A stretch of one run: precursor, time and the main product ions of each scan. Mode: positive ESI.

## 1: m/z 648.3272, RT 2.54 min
Peak m/z	abundance
610.700	12
570.330	10
525.194	10
519.202	10
505.175	10
437.209	11
383.120	10
349.122	11
342.868	10
342.064	11
335.081	10
317.172	12
317.136	14
314.175	18
299.126	31
285.163	11
282.119	12
275.123	11
231.132	100
223.133	10
221.089	13
217.120	14
215.137	13
213.126	27
201.088	10
187.152	11
185.129	10
174.073	17

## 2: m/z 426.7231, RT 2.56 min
Peak m/z	abundance
425.207	46
424.776	17
419.212	18
417.684	16
410.169	19
409.246	19
359.680	17
354.210	30
344.197	17
326.162	26
314.165	23
312.150	20
295.149	31
282.223	17
280.129	18
229.161	35
222.066	18
214.118	24
213.122	100
173.089	17
149.100	17
136.081	16
132.100	28
130.067	16
130.050	16
120.078	44
116.069	60
86.094	50

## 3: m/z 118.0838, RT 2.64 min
Peak m/z	abundance
118.083	100
117.960	8

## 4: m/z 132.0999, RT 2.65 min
Peak m/z	abundance
132.099	70
128.952	7
122.015	6
120.005	7
113.962	25
93.016	15
90.942	6
86.093	100

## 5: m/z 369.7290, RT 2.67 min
Peak m/z	abundance
369.731	100
368.213	15
367.216	11
365.982	10
311.181	18
308.167	13
297.196	11
297.136	10
296.135	44
259.114	9
249.119	10
242.763	10
235.110	10
223.162	15
213.120	9
201.129	12
195.084	14
185.130	9
178.133	17
177.106	14
167.089	13
164.114	12
138.065	11
129.103	10
118.084	17
116.068	28
110.069	25
86.094	18

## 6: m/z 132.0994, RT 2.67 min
Peak m/z	abundance
132.099	84
121.004	9
88.965	7
87.099	13
86.093	100

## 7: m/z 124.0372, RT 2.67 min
Peak m/z	abundance
124.037	100
116.142	8
113.957	6
106.003	5
99.947	4

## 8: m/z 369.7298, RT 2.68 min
Peak m/z	abundance
369.729	100
367.208	14
360.710	9
327.114	8
311.691	7
311.185	9
308.169	6
297.194	10
297.141	12
296.135	35
251.150	9
231.169	6
223.152	10
202.127	5
201.122	17
195.084	10
178.131	8
173.129	6
167.091	6
156.075	5
137.077	6
128.103	5
122.071	5
120.077	10
118.085	29
110.068	27
90.925	5
86.094	18

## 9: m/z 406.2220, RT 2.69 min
Peak m/z	abundance
406.221	100
404.213	30
401.708	13
397.892	14
397.703	14
397.219	19
392.078	15
367.652	13
339.219	20
337.198	18
330.014	14
314.149	13
261.165	45
246.183	21
233.165	25
231.125	15
219.136	33
217.253	12
216.082	13
191.087	16
186.081	13
185.163	30
149.969	14
147.115	35
131.153	13
129.097	20
120.078	60
86.091	35

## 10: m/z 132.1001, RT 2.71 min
Peak m/z	abundance
132.099	100
113.970	10
107.018	6
106.011	14
86.093	48

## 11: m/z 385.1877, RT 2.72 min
Peak m/z	abundance
385.184	100
383.228	21
383.128	12
365.234	9
361.001	12
347.226	14
327.188	12
315.144	9
313.712	9
264.144	14
263.141	14
240.167	12
231.171	18
219.068	8
215.140	11
202.106	8
198.198	8
189.135	9
159.088	8
156.083	13
155.081	24
152.034	8
139.049	8
127.084	10
123.053	31
116.069	24
86.091	13
84.044	8

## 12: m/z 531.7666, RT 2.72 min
Peak m/z	abundance
531.763	35
530.259	34
529.337	44
529.295	63
517.886	21
449.228	39
393.706	20
385.217	88
349.680	21
317.161	24
314.254	20
314.124	18
313.237	28
294.140	49
278.169	20
247.093	19
229.144	20
213.086	20
202.079	18
187.106	22
173.129	22
171.109	24
166.086	100
159.075	21
121.081	23
120.079	50
88.034	22
86.094	26

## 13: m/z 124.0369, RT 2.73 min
Peak m/z	abundance
124.037	100
113.960	3
99.945	7
78.024	9

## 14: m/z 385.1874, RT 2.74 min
Peak m/z	abundance
385.186	100
365.178	15
363.152	12
338.162	11
337.152	11
336.088	10
319.140	10
313.175	14
269.160	13
268.163	25
263.144	36
263.101	10
240.171	15
240.109	9
226.113	10
224.110	12
213.125	10
184.101	10
176.121	11
172.076	10
170.063	10
155.078	47
130.999	10
123.054	34
120.076	15
116.069	17
93.067	10
86.094	17

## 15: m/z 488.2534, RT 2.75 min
Peak m/z	abundance
486.239	100
485.237	27
401.848	30
394.211	25
375.193	28
374.202	41
373.195	28
348.187	43
341.177	57
322.129	26
294.149	35
290.143	33
274.129	26
245.125	36
244.086	29
229.156	51
217.138	37
216.105	37
215.136	25
211.144	28
185.170	24
136.072	69
133.059	25
129.101	28
120.078	80
116.068	36
103.037	35
86.094	53

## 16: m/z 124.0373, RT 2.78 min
Peak m/z	abundance
124.037	100
115.965	3
113.958	12
84.956	6
78.029	4

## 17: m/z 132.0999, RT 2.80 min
Peak m/z	abundance
132.099	87
122.016	9
112.986	5
90.943	12
87.099	10
86.093	100
80.989	10

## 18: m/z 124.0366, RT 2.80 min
Peak m/z	abundance
124.039	100
114.962	2
113.962	5
99.942	6
84.958	9
78.033	8

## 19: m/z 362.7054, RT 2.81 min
Peak m/z	abundance
362.708	19
361.204	19
361.133	19
360.156	14
355.885	9
351.203	10
329.828	9
277.152	24
276.832	9
265.797	12
263.135	23
249.162	18
247.144	42
246.012	9
222.115	12
217.132	23
204.132	16
202.124	10
201.121	13
181.076	9
169.035	8
136.074	100
136.049	9
132.099	8
130.084	13
120.078	33
116.067	16
87.099	11

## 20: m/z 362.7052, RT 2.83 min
Peak m/z	abundance
361.121	14
360.727	15
351.203	13
345.110	12
344.241	13
344.200	13
306.144	12
304.160	16
295.676	14
278.082	13
277.151	39
250.165	19
249.164	42
247.145	58
246.126	14
231.123	13
224.116	22
219.146	35
212.125	12
184.036	13
174.060	17
137.077	12
136.073	100
129.098	15
120.079	73
118.083	14
116.067	18
86.093	47

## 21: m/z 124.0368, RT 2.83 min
Peak m/z	abundance
124.036	100
119.018	7
113.952	11
90.944	14

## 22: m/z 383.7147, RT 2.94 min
Peak m/z	abundance
383.716	20
381.814	12
366.224	15
364.119	12
347.142	13
347.106	14
340.153	12
336.665	16
329.181	11
326.181	22
319.191	13
305.103	14
265.981	13
255.172	12
253.150	12
244.127	21
239.093	12
234.985	12
227.153	15
226.119	14
212.100	11
193.137	13
185.069	21
157.072	18
116.067	100
101.070	14
86.092	25
84.042	19

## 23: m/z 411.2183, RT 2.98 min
Peak m/z	abundance
411.223	65
409.234	24
393.195	12
387.114	13
375.118	9
356.122	10
341.206	12
337.206	10
302.790	10
301.131	12
299.220	9
296.122	13
279.162	11
279.116	9
278.157	12
268.148	9
261.162	31
233.163	37
229.151	19
199.136	9
196.142	9
172.976	10
159.091	22
121.082	12
120.078	100
116.069	21
98.056	9
86.093	19

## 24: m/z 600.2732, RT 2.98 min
Peak m/z	abundance
600.273	100
598.367	18
597.357	43
597.265	16
594.252	18
578.764	21
570.409	14
557.752	21
529.254	13
527.009	17
482.303	19
427.255	19
385.224	47
368.979	14
356.203	14
350.203	15
343.081	14
335.146	17
313.209	15
312.190	14
221.149	14
211.142	15
195.066	13
187.108	16
183.147	37
181.134	16
120.079	17
110.067	16

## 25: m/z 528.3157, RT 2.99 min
Peak m/z	abundance
528.317	100
526.511	4
526.320	30
526.261	9
443.292	4
425.757	5
375.230	4
342.149	10
337.214	4
324.163	5
314.166	5
312.191	9
293.110	5
284.161	5
282.979	4
281.150	5
264.153	4
231.098	5
217.113	9
215.136	5
199.178	13
195.086	13
167.091	4
136.076	8
129.101	8
120.078	6
110.067	9
86.094	18

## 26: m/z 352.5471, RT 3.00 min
Peak m/z	abundance
343.161	3
342.157	4
324.143	11
262.138	8
251.153	4
251.132	3
227.174	10
226.112	4
213.124	3
199.180	19
196.088	3
195.086	12
178.063	3
177.101	5
167.093	6
166.060	3
157.131	3
147.112	14
146.059	3
130.085	12
129.099	7
122.069	3
120.077	15
110.068	25
93.043	3
87.096	6
86.093	100
84.079	11

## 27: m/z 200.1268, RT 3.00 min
Peak m/z	abundance
200.125	93
192.020	10
184.005	11
180.104	5
179.115	15
175.986	12
173.984	11
172.020	12
168.038	15
163.100	14
160.033	16
158.082	11
156.101	9
154.120	7
137.963	13
126.962	7
121.101	9
117.069	9
116.068	100
85.057	17

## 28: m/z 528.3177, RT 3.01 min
Peak m/z	abundance
528.321	100
526.504	6
526.322	90
477.317	8
413.270	7
393.255	6
350.170	6
345.128	6
312.198	9
310.221	6
284.159	7
247.115	6
217.114	10
216.143	10
215.139	48
213.126	11
201.124	6
199.181	5
197.130	9
195.084	7
187.139	12
185.140	6
183.149	12
147.113	7
129.098	12
129.064	6
116.064	5
86.092	13

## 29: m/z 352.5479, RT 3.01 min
Peak m/z	abundance
342.158	5
324.137	5
273.155	4
251.151	11
233.091	6
228.159	3
227.172	16
227.134	5
211.128	5
205.096	8
199.178	20
196.081	4
195.088	15
188.069	5
178.044	3
177.106	4
169.104	4
150.066	8
147.113	10
138.070	5
130.084	16
121.069	4
120.078	21
110.069	20
106.124	4
87.097	6
86.094	100
84.076	8

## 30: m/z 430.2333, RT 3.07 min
Peak m/z	abundance
428.241	7
423.203	11
408.706	9
395.714	10
395.211	11
394.706	25
386.202	6
375.205	8
366.169	8
335.169	8
321.679	7
310.162	10
298.200	8
294.156	13
261.151	12
237.124	11
217.121	8
216.121	100
212.105	6
204.135	6
178.059	9
159.064	28
129.101	11
123.115	23
121.082	12
120.079	94
115.035	10
110.068	7

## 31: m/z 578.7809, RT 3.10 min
Peak m/z	abundance
578.786	31
576.336	6
576.308	6
571.262	6
570.777	20
570.292	13
570.246	7
569.776	22
561.756	6
438.743	5
430.235	12
399.180	7
332.166	11
331.161	24
316.153	6
286.099	9
283.142	10
276.087	6
255.100	5
218.114	5
217.118	100
217.081	11
188.144	7
171.078	6
137.078	8
136.073	24
120.080	16
87.053	8

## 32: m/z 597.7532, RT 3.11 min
Peak m/z	abundance
597.752	100
595.339	5
595.304	6
592.317	5
590.742	4
582.764	5
551.718	4
513.263	5
501.569	6
460.018	4
445.213	5
430.187	5
427.265	4
347.169	4
341.104	5
320.076	4
305.149	4
282.075	6
270.075	4
258.120	4
229.158	6
215.138	7
161.012	6
136.074	12
130.063	4
129.102	4
120.080	19
102.094	4

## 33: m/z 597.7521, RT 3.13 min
Peak m/z	abundance
597.754	100
595.296	18
594.360	12
594.300	21
576.313	10
572.908	10
566.752	13
547.732	22
545.248	13
515.207	12
501.234	27
501.113	11
500.903	11
480.209	10
409.146	14
408.191	13
406.163	11
358.312	11
342.142	10
337.202	10
324.083	11
258.118	12
250.050	12
228.066	14
191.113	12
136.077	20
120.079	55
113.070	13

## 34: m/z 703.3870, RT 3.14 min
Peak m/z	abundance
703.389	100
675.396	2
674.219	2
668.359	2
573.282	2
562.295	1
521.285	1
384.206	1
377.186	3
371.191	1
348.207	1
321.124	1
316.129	1
310.186	1
306.146	1
298.164	1
288.141	1
280.137	1
276.129	1
273.156	1
254.123	2
223.119	1
221.130	3
213.127	2
205.095	3
197.104	2
175.069	1
171.110	2

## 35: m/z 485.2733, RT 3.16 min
Peak m/z	abundance
485.270	31
483.314	15
482.573	12
460.251	17
456.223	11
408.699	12
373.205	20
372.696	40
372.191	100
371.184	16
371.158	13
367.229	11
276.151	15
256.143	12
254.149	20
241.071	13
227.178	44
215.139	11
187.073	11
159.090	22
157.095	11
156.077	12
146.053	12
130.063	31
129.097	16
120.077	18
87.055	13
86.094	39

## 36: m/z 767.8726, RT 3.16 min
Peak m/z	abundance
767.874	100
766.356	6
765.394	7
760.862	4
759.352	6
741.352	4
604.278	4
578.273	5
551.153	4
544.788	5
516.235	4
485.752	4
475.224	4
433.166	4
361.189	5
349.165	5
331.166	15
317.080	5
314.136	6
313.152	4
297.107	8
296.138	4
251.101	5
223.106	6
217.118	66
199.116	5
167.087	4
129.099	17

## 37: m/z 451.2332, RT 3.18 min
Peak m/z	abundance
451.234	100
449.249	9
442.722	15
434.678	15
434.273	11
422.234	8
378.191	9
372.158	8
334.160	11
325.162	9
307.931	8
295.003	8
276.139	18
248.145	10
231.113	10
221.097	9
197.071	10
188.143	9
167.079	10
165.101	9
159.091	16
147.113	21
136.074	27
129.100	9
121.087	12
120.080	70
99.054	8
86.092	17

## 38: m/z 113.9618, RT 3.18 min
Peak m/z	abundance
113.961	100
100.941	13
90.944	7
87.039	4

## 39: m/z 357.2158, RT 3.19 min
Peak m/z	abundance
357.217	100
355.237	11
339.230	6
338.213	6
328.133	6
301.078	5
296.130	6
270.136	6
250.153	83
249.092	6
241.154	17
228.110	5
227.172	33
217.125	8
216.122	44
213.160	9
202.104	20
199.184	10
187.102	6
174.133	7
159.067	5
151.052	5
143.092	12
123.113	7
117.072	9
116.067	77
107.104	5
86.092	7

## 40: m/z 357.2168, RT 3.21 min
Peak m/z	abundance
357.214	68
355.123	10
354.901	7
334.715	8
333.129	7
332.225	7
319.091	8
250.153	100
245.166	8
241.158	16
227.176	11
227.104	10
216.119	24
211.976	7
211.140	6
202.105	28
201.117	8
197.154	11
182.152	7
177.019	7
159.064	12
145.047	7
144.080	9
143.093	18
123.119	20
117.073	9
116.067	51
84.040	8

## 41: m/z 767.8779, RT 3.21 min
Peak m/z	abundance
767.874	100
765.871	14
765.415	17
731.073	19
660.343	15
650.845	19
621.301	14
613.825	17
601.736	16
549.218	16
479.232	26
475.168	14
473.240	15
359.137	15
314.132	15
304.177	15
303.169	27
297.111	16
283.102	17
251.131	15
250.093	14
224.059	14
217.116	69
185.166	16
180.099	17
173.819	16
129.101	20
120.077	20

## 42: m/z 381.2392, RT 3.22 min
Peak m/z	abundance
379.262	11
375.202	12
372.744	17
358.222	11
311.056	13
303.168	52
285.198	10
260.128	15
260.055	11
248.057	14
200.141	14
197.133	10
186.126	11
185.163	13
180.102	100
179.090	10
175.116	16
166.087	12
163.107	11
155.083	20
133.094	12
130.102	14
128.063	14
124.076	37
121.073	10
120.079	18
118.088	11
86.091	11

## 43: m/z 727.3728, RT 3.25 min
Peak m/z	abundance
727.371	100
725.365	21
724.439	15
724.392	16
724.344	29
723.805	16
586.278	18
567.305	16
565.360	19
555.943	17
532.228	23
451.340	16
444.093	17
422.120	20
403.187	20
385.165	16
363.087	17
349.155	19
317.096	15
302.138	20
297.120	24
261.090	16
235.102	17
230.071	15
216.904	17
200.141	16
159.110	35
129.099	29

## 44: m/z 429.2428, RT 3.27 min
Peak m/z	abundance
429.246	47
427.501	15
427.247	21
422.203	14
398.214	16
398.175	18
380.159	26
347.116	13
336.150	13
328.161	16
265.124	20
263.113	13
247.112	20
225.166	13
225.074	22
224.065	26
217.089	15
207.115	34
201.124	100
185.125	17
184.095	13
180.108	22
173.127	72
157.077	14
147.118	27
136.074	48
120.078	62
86.095	59

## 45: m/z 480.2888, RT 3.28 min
Peak m/z	abundance
480.288	100
478.253	8
477.803	15
473.243	7
472.279	6
467.554	6
457.070	7
440.285	11
430.746	6
417.446	8
375.102	25
374.211	9
373.226	8
366.182	6
357.094	6
328.199	6
327.203	24
303.166	11
284.127	9
228.133	8
217.116	20
214.157	14
213.159	59
187.146	6
186.165	6
185.165	40
183.111	11
86.091	16

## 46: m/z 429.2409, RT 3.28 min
Peak m/z	abundance
429.242	36
427.374	17
421.209	21
369.157	38
365.702	18
361.173	18
360.203	17
347.134	18
339.221	17
303.172	18
299.151	18
298.151	25
284.968	19
237.187	18
235.112	38
228.096	17
224.065	22
223.102	22
201.121	72
184.206	17
173.128	100
157.134	21
151.117	20
147.111	41
136.072	44
120.079	28
87.055	19
86.094	47

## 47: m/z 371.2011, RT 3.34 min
Peak m/z	abundance
362.190	13
348.124	12
326.672	12
319.166	10
291.094	14
287.129	15
284.145	16
279.148	33
279.080	11
274.132	16
271.142	12
270.146	15
256.139	26
251.069	11
213.084	14
188.099	13
187.109	65
185.127	100
180.981	11
169.118	10
167.074	17
166.963	12
158.133	17
157.130	92
152.069	11
125.067	15
93.065	13
86.091	35

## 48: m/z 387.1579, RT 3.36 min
Peak m/z	abundance
385.166	5
384.696	3
367.095	3
365.212	3
355.154	4
354.656	13
351.732	5
346.146	4
339.653	4
325.207	3
306.183	3
305.184	38
303.174	7
292.130	3
288.124	3
283.142	3
261.058	3
254.090	3
241.103	3
220.860	3
181.105	5
180.101	100
163.055	4
138.089	7
130.064	4
126.094	10
120.078	3
100.911	3

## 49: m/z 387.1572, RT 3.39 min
Peak m/z	abundance
385.216	6
385.164	7
377.213	4
355.166	7
349.219	5
348.651	4
340.159	4
313.388	4
306.184	9
305.185	38
275.224	5
271.101	4
249.072	5
245.118	4
227.068	5
213.116	8
212.113	4
203.801	4
181.104	16
180.100	100
159.090	9
155.033	6
134.094	9
130.064	12
126.090	8
120.075	5
102.053	5
86.092	6

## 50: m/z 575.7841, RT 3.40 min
Peak m/z	abundance
573.296	21
566.778	29
548.506	17
531.501	35
526.511	90
517.749	46
517.235	21
456.287	19
396.195	17
390.672	25
385.215	33
362.243	17
343.188	20
312.046	16
300.123	30
296.205	19
265.155	65
258.004	20
233.044	19
229.102	18
192.957	16
173.123	16
167.020	18
130.064	24
121.081	17
120.077	100
110.069	22
86.096	28

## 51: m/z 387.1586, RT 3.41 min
Peak m/z	abundance
385.204	13
381.909	8
360.199	12
355.161	13
349.112	7
308.152	7
306.191	21
305.181	14
303.166	11
273.166	6
269.102	6
262.139	7
257.199	8
240.072	6
239.041	6
229.150	13
223.103	7
217.165	6
200.006	8
183.119	9
181.129	6
180.101	100
134.094	24
132.100	7
126.091	6
126.058	6
116.065	14
86.094	9

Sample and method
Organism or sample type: Mus musculus
MS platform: maXis
Study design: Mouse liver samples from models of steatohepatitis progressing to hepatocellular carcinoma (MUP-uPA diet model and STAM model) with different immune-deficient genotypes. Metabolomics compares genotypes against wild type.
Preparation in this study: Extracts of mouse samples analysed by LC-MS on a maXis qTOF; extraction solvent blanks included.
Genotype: Iga knockout
Model: MUP-uPA
Dataset: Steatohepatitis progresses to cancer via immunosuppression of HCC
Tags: HCC, NAFLD, NASH
